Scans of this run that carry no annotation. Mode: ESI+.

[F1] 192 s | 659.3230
m/z 659.3176 <29%> / 609.2455 <15%> / 560.7934 <12%> / 554.0489 <13%> / 539.2129 <12%> / 534.6852 <14%> / 502.1451 <12%> / 431.2209 <13%> / 428.2373 <12%> / 428.0768 <14%> / 427.1725 <13%> / 413.7253 <14%> / 409.2613 <12%> / 401.2374 <21%> / 385.2060 <13%> / 383.2382 <13%> / 378.9306 <13%> / 357.0362 <12%> / 316.1474 <25%> / 298.1243 <13%> / 289.1619 <16%> / 242.9933 <12%> / 233.8555 <14%> / 232.0979 <22%> / 232.0381 <13%> / 231.1335 <14%> / 231.0932 <100%> / 229.1170 <18%> / 199.1789 <14%> / 175.0650 <12%> / 174.1299 <14%> / 173.1240 <17%> / 164.9289 <14%> / 154.8624 <12%> / 152.0648 <13%> / 86.0920 <14%>.

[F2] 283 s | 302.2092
m/z 289.1760 <14%> / 286.2105 <8%> / 285.2018 <30%> / 284.1995 <100%> / 283.1866 <11%> / 282.1759 <15%> / 240.1296 <13%> / 236.0713 <8%> / 228.1324 <11%> / 217.0302 <10%> / 214.1143 <13%> / 211.0997 <12%> / 196.9160 <9%> / 196.0689 <10%> / 186.0891 <13%> / 184.8220 <7%> / 184.0687 <7%> / 183.0211 <12%> / 181.0818 <10%> / 180.9667 <14%> / 176.9405 <7%> / 175.1416 <7%> / 174.8970 <12%> / 173.0779 <19%> / 172.0740 <47%> / 169.0756 <12%> / 169.0213 <14%> / 163.0555 <10%> / 160.0681 <15%> / 159.0655 <48%> / 141.8224 <12%> / 140.9189 <12%> / 137.0059 <11%> / 132.9022 <11%> / 105.0286 <9%> / 101.0213 <11%>.

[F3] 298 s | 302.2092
m/z 300.1960 <8%> / 290.8552 <5%> / 288.8347 <8%> / 286.2053 <7%> / 286.1650 <5%> / 285.2075 <20%> / 284.1982 <100%> / 242.1455 <7%> / 222.0938 <6%> / 212.0684 <7%> / 202.1022 <9%> / 202.0598 <5%> / 200.1064 <10%> / 198.0978 <10%> / 186.0877 <18%> / 185.9751 <8%> / 185.1005 <6%> / 185.0748 <5%> / 184.0741 <9%> / 183.0668 <5%> / 183.0022 <6%> / 177.0358 <7%> / 173.0768 <18%> / 172.0723 <54%> / 170.1008 <5%> / 160.0705 <18%> / 159.0635 <62%> / 158.0548 <6%> / 145.0446 <5%> / 144.0390 <10%> / 140.9130 <10%> / 130.0619 <8%> / 118.0596 <7%> / 106.0600 <8%> / 97.9853 <17%> / 93.0295 <8%>.

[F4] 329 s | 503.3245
m/z 437.0169 <10%> / 428.9260 <8%> / 413.1164 <10%> / 408.1855 <8%> / 380.9391 <10%> / 380.0201 <9%> / 357.0637 <8%> / 351.1829 <8%> / 339.8720 <10%> / 331.1983 <9%> / 324.2169 <10%> / 322.0513 <8%> / 292.0366 <8%> / 278.9377 <10%> / 261.1695 <33%> / 260.1632 <100%> / 258.8123 <8%> / 257.1010 <9%> / 245.1700 <15%> / 244.2089 <9%> / 244.1678 <93%> / 243.1553 <8%> / 230.1260 <9%> / 225.8815 <8%> / 220.1725 <8%> / 212.0427 <8%> / 210.9729 <10%> / 200.1093 <10%> / 176.0613 <15%> / 172.0746 <12%> / 145.0463 <9%> / 135.0007 <9%> / 134.0162 <12%> / 132.9826 <11%> / 102.0892 <10%> / 96.0839 <12%>.

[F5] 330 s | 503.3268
m/z 424.2979 <9%> / 416.2207 <7%> / 410.1513 <7%> / 393.1403 <10%> / 389.2674 <8%> / 375.0406 <10%> / 374.1826 <7%> / 372.8802 <10%> / 369.1888 <6%> / 367.1785 <7%> / 363.2276 <8%> / 356.9354 <7%> / 348.9693 <9%> / 341.1298 <9%> / 337.9539 <10%> / 337.8516 <6%> / 293.2060 <6%> / 282.1471 <7%> / 281.3529 <6%> / 261.1675 <33%> / 260.1606 <67%> / 250.9098 <7%> / 246.1787 <9%> / 245.1702 <40%> / 244.2163 <7%> / 244.1664 <100%> / 216.1174 <11%> / 203.0416 <7%> / 177.0436 <10%> / 172.0773 <10%> / 159.0568 <7%> / 157.0648 <10%> / 153.0472 <8%> / 145.0461 <10%> / 122.0697 <9%> / 62.0238 <9%>.

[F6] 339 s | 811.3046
m/z 808.4556 <14%> / 741.1077 <9%> / 697.0223 <9%> / 634.1119 <9%> / 627.5461 <9%> / 605.1016 <10%> / 603.1227 <9%> / 582.1158 <10%> / 575.4871 <10%> / 575.2677 <11%> / 565.2039 <14%> / 558.8510 <9%> / 553.7917 <9%> / 535.8857 <10%> / 491.1584 <13%> / 484.1389 <10%> / 473.8754 <10%> / 446.9245 <9%> / 440.1380 <12%> / 435.1143 <11%> / 429.1718 <8%> / 428.6901 <9%> / 427.1423 <24%> / 426.1338 <41%> / 426.0598 <10%> / 425.1335 <100%> / 410.1628 <9%> / 409.1574 <9%> / 402.9598 <9%> / 339.1787 <8%> / 304.1267 <11%> / 259.9994 <13%> / 240.9586 <12%> / 184.0684 <12%> / 156.9027 <11%> / 149.0111 <9%>.

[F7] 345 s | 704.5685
m/z 664.0687 <11%> / 651.2371 <10%> / 617.8094 <10%> / 591.8406 <11%> / 581.8048 <10%> / 568.3566 <11%> / 563.4803 <12%> / 561.0956 <10%> / 547.1694 <10%> / 546.1329 <11%> / 521.3023 <11%> / 516.8140 <12%> / 492.9891 <14%> / 456.9196 <10%> / 452.9779 <10%> / 451.2559 <13%> / 444.1515 <11%> / 440.9982 <11%> / 435.9779 <11%> / 409.1570 <12%> / 404.2863 <15%> / 378.1963 <13%> / 347.0408 <9%> / 340.1904 <13%> / 318.1420 <11%> / 317.1605 <13%> / 304.2582 <14%> / 302.8250 <10%> / 241.1194 <10%> / 187.0855 <10%> / 185.0742 <20%> / 184.0711 <100%> / 178.8921 <11%> / 97.9853 <9%> / 95.0964 <12%> / 86.0936 <11%>.

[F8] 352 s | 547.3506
m/z 531.2528 <14%> / 483.8856 <14%> / 472.2413 <11%> / 452.1216 <12%> / 415.0045 <12%> / 403.2314 <16%> / 402.0865 <10%> / 401.2379 <11%> / 390.1735 <16%> / 382.8184 <13%> / 375.2482 <11%> / 357.7731 <12%> / 334.1635 <12%> / 312.9331 <13%> / 309.0243 <12%> / 291.1906 <19%> / 285.0560 <12%> / 276.1848 <14%> / 275.1773 <22%> / 274.1783 <100%> / 273.9559 <13%> / 268.1889 <10%> / 268.1271 <10%> / 268.0164 <13%> / 258.9812 <11%> / 240.2680 <12%> / 202.1076 <10%> / 194.0446 <13%> / 192.1358 <10%> / 176.9242 <14%> / 162.0526 <16%> / 152.9831 <10%> / 135.0789 <16%> / 107.0819 <13%> / 99.0389 <17%> / 90.0263 <10%>.

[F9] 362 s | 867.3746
m/z 805.8777 <2%> / 730.0417 <2%> / 722.0284 <2%> / 704.3975 <2%> / 689.1851 <2%> / 680.1602 <2%> / 622.6132 <2%> / 573.1786 <2%> / 511.1097 <2%> / 457.2778 <2%> / 457.1800 <3%> / 456.1676 <3%> / 455.2574 <2%> / 455.1651 <10%> / 454.1689 <31%> / 453.3191 <2%> / 453.1672 <100%> / 452.7096 <2%> / 438.1959 <4%> / 437.1930 <7%> / 436.2571 <2%> / 421.3843 <2%> / 408.3104 <2%> / 390.9055 <1%> / 360.7850 <2%> / 342.8143 <2%> / 340.9286 <2%> / 315.7644 <2%> / 313.2754 <2%> / 301.7336 <2%> / 299.2662 <1%> / 292.8051 <2%> / 254.9128 <2%> / 244.1640 <1%> / 230.0779 <2%> / 185.0360 <2%>.

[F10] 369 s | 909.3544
m/z 575.2677 <4%> / 500.1533 <9%> / 499.2539 <4%> / 499.1664 <14%> / 498.9875 <4%> / 497.1416 <10%> / 496.3798 <3%> / 496.1470 <8%> / 495.2267 <5%> / 495.1510 <21%> / 493.3392 <4%> / 493.1241 <4%> / 492.1185 <6%> / 491.2157 <3%> / 491.1292 <15%> / 490.1378 <8%> / 478.2128 <4%> / 476.3193 <4%> / 471.1703 <6%> / 453.1745 <4%> / 439.2543 <4%> / 439.1957 <7%> / 438.1937 <24%> / 437.2449 <7%> / 437.1914 <100%> / 416.2230 <5%> / 356.9311 <5%> / 351.2527 <3%> / 339.2849 <3%> / 337.2666 <3%> / 335.0469 <4%> / 330.2862 <4%> / 284.9653 <4%> / 216.7722 <4%> / 184.0683 <5%> / 136.0788 <4%>.

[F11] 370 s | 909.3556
m/z 819.0490 <5%> / 796.5789 <4%> / 665.3596 <5%> / 622.1151 <4%> / 527.0684 <5%> / 500.1740 <6%> / 499.1585 <17%> / 498.1620 <7%> / 497.1483 <9%> / 496.3002 <4%> / 496.1539 <11%> / 495.1505 <20%> / 494.1634 <6%> / 494.1325 <6%> / 493.4389 <5%> / 493.1608 <4%> / 492.1304 <10%> / 491.4097 <5%> / 491.1343 <13%> / 490.1854 <5%> / 490.1418 <5%> / 475.8120 <4%> / 472.7036 <5%> / 471.2050 <7%> / 462.9518 <5%> / 459.2678 <5%> / 439.1984 <13%> / 438.2550 <8%> / 438.1917 <30%> / 438.0678 <4%> / 437.2552 <8%> / 437.1896 <100%> / 415.2028 <5%> / 292.9742 <5%> / 207.0779 <4%> / 81.0118 <6%>.

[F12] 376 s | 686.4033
m/z 667.4037 <5%> / 655.2821 <6%> / 643.4233 <5%> / 634.0583 <5%> / 628.1055 <6%> / 587.1304 <5%> / 549.4741 <6%> / 533.9697 <6%> / 470.9729 <5%> / 448.8608 <4%> / 440.8817 <5%> / 438.1935 <5%> / 437.1846 <7%> / 424.1057 <5%> / 411.7999 <6%> / 357.2136 <5%> / 353.1038 <6%> / 338.9305 <4%> / 279.2231 <7%> / 274.2088 <8%> / 273.2010 <14%> / 272.2480 <5%> / 272.1985 <100%> / 271.2191 <6%> / 271.1863 <5%> / 271.0489 <5%> / 270.1811 <10%> / 258.2783 <6%> / 209.1461 <6%> / 200.9932 <5%> / 186.0051 <5%> / 169.0369 <4%> / 160.0312 <5%> / 158.9290 <6%> / 124.0302 <5%> / 120.0792 <5%>.

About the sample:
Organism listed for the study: Homo sapiens
Instrument: maXis
Preparation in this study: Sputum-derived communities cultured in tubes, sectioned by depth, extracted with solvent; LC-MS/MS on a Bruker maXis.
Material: sputum culture section
Treatment: untreated
Data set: 3D WinCF Tubes
Tags: cystic fibrosis
